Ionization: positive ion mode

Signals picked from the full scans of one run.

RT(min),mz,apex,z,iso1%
5.56,609.226,1.1e5,-,-
5.56,190.050,6.6e4,-,-
5.56,245.076,5.1e4,-,-
5.56,619.235,5.1e4,-,-
5.56,142.050,4.8e4,-,-
5.56,674.282,4.7e4,-,-
5.56,295.211,4.0e4,-,-
5.58,130.159,4.8e5,1,11
5.58,733.303,1.6e5,-,-
5.58,208.064,1.1e5,-,-
5.58,163.079,1.1e5,-,-
5.58,347.144,8.4e4,-,-
5.58,601.213,7.8e4,-,-
5.58,237.169,6.2e4,-,-
5.58,490.155,6.2e4,-,-
5.58,511.028,5.8e4,-,-
5.58,497.187,5.8e4,-,-
5.58,123.040,5.7e4,-,-
5.58,440.193,5.5e4,-,-
5.58,715.293,5.1e4,-,-
5.58,468.188,5.0e4,-,-
5.58,336.109,4.7e4,-,-
5.58,155.045,4.7e4,-,-
5.58,282.982,4.2e4,-,-
5.61,261.155,2.9e5,1,14
5.61,624.191,9.2e4,-,-
5.61,563.221,8.2e4,-,-
5.61,305.153,8.2e4,-,-
5.61,454.172,8.1e4,-,-
5.61,127.073,7.6e4,-,-
5.61,569.187,7.3e4,-,-
5.61,377.250,6.5e4,-,-
5.61,554.152,5.5e4,-,-
5.63,130.061,2.4e5,-,-
5.63,166.097,1.5e5,-,-
5.63,577.200,1.3e5,-,-
5.63,190.082,1.1e5,-,-
5.63,132.143,8.0e4,-,-
5.63,132.066,7.4e4,-,-
5.63,595.211,4.9e4,-,-
5.63,557.207,4.9e4,-,-
5.63,146.118,4.4e4,-,-
5.63,114.055,4.3e4,-,-
5.63,227.102,4.2e4,-,-
5.66,496.183,2.9e5,-,-
5.66,311.167,2.8e5,-,-
5.66,602.210,2.4e5,1,32
5.66,268.172,1.5e5,-,-
5.66,370.233,1.5e5,-,-
5.66,482.167,9.5e4,-,-
5.66,719.287,7.5e4,-,-
5.66,726.304,7.1e4,-,-
5.66,145.050,6.2e4,-,-
5.66,734.306,5.4e4,-,-
5.66,272.150,4.9e4,-,-
5.68,394.170,3.5e5,1,17
5.68,264.107,2.1e5,-,-
5.68,740.321,1.9e5,1,21
5.68,503.200,1.3e5,-,-
5.68,290.086,8.3e4,-,-
5.68,164.067,5.8e4,-,-
5.68,347.097,5.2e4,-,-
5.71,570.183,2.4e5,-,-
5.71,556.204,1.8e5,-,-
5.73,173.128,2.4e5,-,-
5.73,427.166,2.3e5,-,-
5.73,139.115,1.5e5,-,-
5.73,588.194,1.2e5,-,-
5.73,338.155,7.7e4,-,-
5.73,343.113,6.9e4,-,-
5.73,152.047,4.8e4,-,-
5.76,139.114,1.5e5,-,-
5.76,259.092,7.6e4,-,-
5.76,139.049,5.3e4,-,-
5.76,189.051,5.1e4,-,-
5.76,175.090,4.3e4,-,-
5.78,245.065,3.6e5,-,-
5.78,91.107,1.5e5,-,-
5.78,133.099,1.1e5,-,-
5.78,421.153,1.1e5,-,-
5.78,354.139,9.7e4,-,-
5.78,101.071,7.2e4,-,-
5.78,116.071,7.0e4,-,-
5.78,721.505,6.9e4,-,-
5.78,468.134,5.5e4,-,-
5.78,432.237,4.4e4,-,-
5.78,142.123,4.1e4,-,-
5.81,231.097,3.5e5,-,-
5.81,392.118,2.4e5,-,-
5.81,368.099,2.1e5,-,-
5.81,401.187,2.0e5,-,-
5.81,180.146,1.3e5,-,-
5.81,366.186,1.2e5,-,-
5.81,510.162,1.0e5,-,-
5.81,323.144,8.9e4,-,-
5.81,278.087,8.3e4,-,-
5.81,478.155,7.9e4,-,-
5.81,180.094,7.4e4,-,-
5.81,271.074,6.5e4,-,-
5.81,150.076,5.8e4,-,-
5.81,74.087,5.8e4,-,-
5.81,246.145,5.6e4,-,-
5.81,125.090,5.6e4,-,-
5.81,187.108,5.6e4,-,-
5.81,489.184,5.4e4,-,-
5.81,310.112,5.1e4,-,-
5.81,137.112,4.8e4,-,-
5.81,288.253,4.1e4,-,-
5.81,361.156,4.1e4,-,-
5.81,747.607,4.0e4,-,-
5.83,321.081,6.3e4,-,-
5.83,517.180,6.2e4,-,-
5.88,278.105,8.5e4,-,-
5.88,195.038,8.3e4,-,-
5.88,330.161,5.5e4,-,-
5.88,524.142,5.4e4,-,-
5.88,175.071,5.0e4,-,-
5.88,369.102,4.5e4,-,-
5.88,393.121,4.1e4,-,-
5.90,167.082,1.2e5,-,-
5.90,185.165,1.1e5,-,-
5.90,231.108,1.0e5,-,-
5.90,350.088,5.2e4,-,-
5.90,185.056,5.2e4,-,-
5.93,72.044,1.7e5,-,-
5.93,275.087,1.3e5,-,-
5.93,440.083,9.7e4,-,-
5.93,257.076,6.6e4,-,-
5.93,415.028,6.3e4,-,-
5.93,134.118,6.0e4,-,-
5.93,126.101,5.0e4,-,-
5.93,281.134,4.3e4,-,-
5.95,277.102,4.4e5,-,-
5.95,328.120,1.4e5,-,-
5.95,559.149,8.8e4,-,-
5.95,151.057,8.7e4,-,-
5.95,180.080,5.7e4,-,-
5.95,140.071,4.9e4,-,-
5.95,445.039,4.7e4,-,-
5.98,292.113,2.1e5,-,-
5.98,146.060,1.6e5,-,-
5.98,198.104,8.3e4,-,-
5.98,322.106,8.2e4,-,-
5.98,418.140,7.7e4,-,-
5.98,343.063,6.7e4,-,-
5.98,118.065,6.4e4,-,-
5.98,542.134,5.8e4,-,-
5.98,512.105,5.2e4,-,-
5.98,597.173,4.9e4,-,-
5.98,240.086,4.6e4,-,-
6.00,512.142,3.5e5,-,-
6.00,140.044,3.4e5,-,-
6.00,566.158,2.3e5,-,-
6.00,210.061,1.9e5,-,-
6.00,90.055,1.5e5,-,-
6.00,615.183,1.4e5,-,-
6.00,159.092,1.3e5,-,-
6.00,182.190,1.2e5,-,-
6.00,151.058,1.1e5,-,-
6.00,166.071,1.1e5,-,-
6.00,144.081,9.8e4,-,-
6.00,232.093,9.3e4,-,-
6.00,249.119,8.5e4,-,-
6.00,164.092,7.1e4,-,-
6.00,626.178,7.1e4,-,-
6.00,132.081,7.0e4,-,-
6.00,520.154,6.9e4,-,-
6.00,494.100,6.8e4,-,-
6.00,168.066,6.4e4,-,-
6.00,101.115,6.4e4,-,-
6.00,203.175,6.1e4,-,-
6.00,228.232,5.4e4,-,-
6.00,460.073,5.2e4,-,-
6.00,160.097,5.1e4,-,-
6.00,534.132,4.2e4,-,-
6.03,221.092,2.1e5,-,-
6.03,155.075,1.9e5,-,-
6.03,215.131,1.0e5,-,-
6.03,548.148,9.4e4,-,-
6.03,180.095,8.5e4,-,-
6.03,157.079,7.8e4,-,-
6.03,129.077,7.0e4,-,-
6.03,95.060,6.9e4,-,-
6.03,576.157,6.9e4,-,-
6.03,594.153,6.5e4,-,-
6.03,608.169,6.3e4,-,-
6.03,170.060,5.7e4,-,-
6.03,324.092,5.4e4,-,-
6.03,213.087,5.4e4,-,-
6.03,537.166,5.2e4,-,-
6.03,134.031,4.4e4,-,-
6.03,229.199,4.3e4,-,-
6.05,215.066,9.9e4,-,-
6.05,262.092,9.3e4,-,-
6.05,215.139,5.3e4,-,-
6.05,178.071,4.9e4,-,-
6.08,137.045,3.2e5,-,-
6.08,204.100,8.0e4,-,-
6.08,156.123,8.0e4,-,-
6.08,565.162,7.0e4,-,-
6.08,156.081,6.7e4,-,-
6.08,352.104,6.0e4,-,-
6.08,588.139,5.1e4,-,-
6.10,84.044,2.0e5,-,-
6.10,157.072,1.9e5,-,-
6.10,590.173,1.7e5,-,-
6.10,294.081,1.4e5,-,-
6.10,410.073,1.3e5,-,-
6.10,107.065,1.0e5,-,-
6.10,276.071,7.4e4,-,-
6.10,131.082,7.1e4,-,-
6.10,152.063,6.0e4,-,-
6.10,137.071,5.9e4,-,-
6.10,218.102,5.5e4,-,-
6.10,285.125,5.2e4,-,-
6.10,118.050,5.1e4,-,-
6.10,85.028,5.0e4,-,-
6.10,443.060,4.6e4,-,-
6.10,157.170,4.4e4,-,-
6.10,462.074,4.3e4,-,-
6.10,163.133,4.3e4,-,-
6.13,572.162,1.7e5,-,-
6.13,382.133,1.1e5,-,-
6.13,444.120,1.0e5,-,-
6.13,511.144,8.9e4,-,-
6.13,138.054,7.8e4,-,-
6.13,156.021,7.0e4,-,-
6.13,156.063,6.2e4,-,-
6.15,203.093,8.6e4,-,-
6.15,612.155,8.0e4,-,-
6.15,111.059,4.9e4,-,-
6.15,122.070,4.8e4,-,-
6.15,571.166,4.6e4,-,-
6.15,158.081,4.3e4,-,-
6.18,560.144,1.3e5,-,-
6.18,515.079,9.3e4,-,-
6.18,327.103,5.5e4,-,-
6.18,102.051,5.2e4,-,-
6.18,187.181,4.1e4,-,-
6.20,102.058,5.5e4,-,-
6.20,126.074,4.6e4,-,-
6.20,156.029,4.3e4,-,-
6.23,186.076,2.1e5,-,-
6.23,558.146,2.1e5,-,-
6.23,484.146,1.7e5,1,28
6.23,529.154,1.7e5,-,-
6.23,142.098,8.4e4,-,-
6.23,203.175,5.4e4,-,-
6.23,144.138,4.6e4,-,-
6.23,284.294,4.3e4,-,-
6.23,350.088,4.2e4,-,-
6.25,461.358,1.4e5,-,-
6.25,275.073,9.4e4,-,-
6.25,513.145,9.1e4,-,-
6.25,336.109,5.8e4,-,-
6.25,477.044,5.6e4,-,-
6.25,586.224,4.5e4,-,-
6.25,509.071,4.4e4,-,-
6.28,492.100,9.2e4,-,-
6.28,115.123,7.7e4,-,-
6.28,473.264,7.6e4,-,-
6.28,483.149,5.4e4,-,-
6.28,376.086,4.8e4,-,-
6.28,163.075,4.7e4,-,-
6.30,204.087,2.1e5,-,-
6.30,128.143,9.6e4,-,-
6.30,311.108,7.8e4,-,-
6.30,331.153,7.4e4,-,-
6.30,244.079,6.4e4,-,-
6.30,217.118,5.4e4,-,-
6.30,423.141,5.3e4,-,-
6.30,438.123,5.2e4,-,-
6.30,126.055,4.9e4,-,-
6.30,497.142,4.2e4,-,-
6.30,161.092,4.2e4,-,-
6.33,119.082,2.3e5,-,-
6.33,587.221,1.6e5,1,25
6.33,709.230,7.3e4,-,-
6.33,358.196,6.8e4,-,-
6.33,394.097,6.6e4,-,-
6.33,591.176,4.4e4,-,-
6.35,498.126,1.8e5,-,-
6.35,569.210,5.6e4,-,-
6.35,280.136,4.1e4,-,-
6.35,227.139,4.0e4,-,-
6.38,412.108,2.5e5,-,-
6.38,128.101,1.1e5,-,-
6.38,383.118,8.2e4,-,-
6.40,434.091,1.2e5,-,-
6.40,174.076,1.1e5,-,-
6.40,437.108,4.9e4,-,-
6.40,121.084,4.7e4,-,-
6.40,313.175,4.6e4,-,-
6.43,118.123,8.4e4,-,-
6.43,245.095,5.4e4,-,-
6.43,127.050,4.3e4,-,-
6.45,408.113,3.3e5,-,-
6.45,113.107,8.2e4,-,-
6.45,481.194,8.2e4,-,-
6.45,128.071,7.4e4,-,-
6.45,386.074,7.2e4,-,-
6.45,427.166,6.7e4,-,-
6.45,126.101,6.4e4,-,-
6.45,464.161,4.7e4,-,-
6.45,210.055,4.6e4,-,-
6.48,90.091,1.0e5,-,-
6.50,152.057,2.4e5,-,-
6.50,221.121,4.5e4,-,-
6.50,470.094,4.2e4,-,-
6.53,134.081,5.7e4,-,-
6.55,245.027,3.7e5,-,-
6.55,146.045,3.7e5,-,-
6.55,191.066,1.9e5,-,-
6.55,240.071,1.7e5,-,-
6.55,290.058,1.4e5,-,-
6.55,128.034,7.4e4,-,-
6.55,319.065,7.1e4,-,-
6.55,229.154,4.7e4,-,-
6.55,205.034,4.4e4,-,-
6.55,286.104,4.2e4,-,-
6.55,185.056,4.1e4,-,-
6.58,201.051,4.9e4,-,-
6.60,180.050,1.1e5,-,-
6.60,417.023,6.3e4,-,-
6.60,202.082,6.1e4,-,-
6.60,586.200,5.2e4,-,-
6.60,190.035,5.1e4,-,-
6.63,267.008,3.6e5,1,8
6.63,402.052,6.6e4,-,-
6.63,198.124,5.2e4,-,-
6.63,173.165,4.8e4,-,-
6.65,230.027,1.2e5,-,-
6.65,499.194,6.0e4,-,-
6.65,541.192,4.3e4,-,-
6.68,102.128,4.3e5,1,6
6.68,311.037,9.5e4,-,-
6.68,162.998,8.5e4,-,-
6.68,157.170,5.2e4,-,-
6.71,232.043,3.0e5,-,-
6.71,234.077,2.2e5,-,-
6.71,214.032,1.7e5,-,-
6.71,420.150,1.4e5,1,21
6.71,304.150,1.3e5,-,-
6.71,412.089,4.7e4,-,-
6.71,125.035,4.6e4,-,-
6.73,202.119,2.5e5,-,-
6.73,195.038,1.9e5,-,-
6.73,209.077,1.5e5,-,-
6.73,261.000,8.1e4,-,-
6.73,247.042,8.0e4,-,-
6.73,478.155,7.6e4,-,-
6.73,281.098,7.5e4,-,-
6.73,311.167,5.9e4,-,-
6.73,344.044,4.6e4,-,-
6.76,206.048,2.1e5,-,-
6.76,347.108,1.8e5,1,21
6.76,231.109,1.7e5,-,-
6.76,221.113,1.6e5,-,-
6.76,165.087,1.2e5,-,-
6.76,190.082,6.2e4,-,-
6.78,292.113,1.9e5,-,-
6.78,293.098,8.7e4,-,-
6.78,249.108,7.1e4,-,-
6.78,441.270,4.3e4,-,-
6.81,401.049,4.3e5,-,-
6.81,282.982,5.8e4,-,-
6.83,412.147,7.4e4,-,-
6.83,511.028,6.7e4,-,-
6.86,163.071,1.2e5,-,-
6.86,296.148,6.4e4,-,-
6.86,406.134,6.4e4,-,-
6.86,290.134,6.0e4,-,-
6.86,195.024,4.6e4,-,-
6.88,339.150,1.4e5,-,-
6.88,510.162,1.0e5,-,-
6.88,454.061,7.4e4,-,-
6.88,435.080,5.5e4,-,-
6.88,250.051,5.1e4,-,-
6.88,332.134,4.4e4,-,-
6.88,315.143,4.0e4,-,-
6.91,72.081,4.5e5,-,-
6.91,88.112,3.6e5,-,-
6.91,534.187,1.7e5,-,-
6.91,194.118,1.7e5,-,-
6.91,466.119,1.6e5,1,24
6.91,528.174,1.5e5,-,-
6.91,400.053,1.2e5,-,-
6.91,423.031,1.1e5,-,-
6.91,526.203,1.1e5,-,-
6.91,471.031,1.0e5,-,-
6.91,470.152,1.0e5,-,-
6.91,464.139,7.5e4,-,-
6.91,496.147,7.4e4,-,-
6.91,516.176,5.8e4,1,50
6.91,448.053,4.4e4,-,-
6.91,456.061,4.4e4,-,-
6.91,307.123,4.3e4,-,-
6.91,117.113,4.2e4,-,-
6.93,234.097,4.0e5,1,10
6.93,123.097,1.5e5,-,-
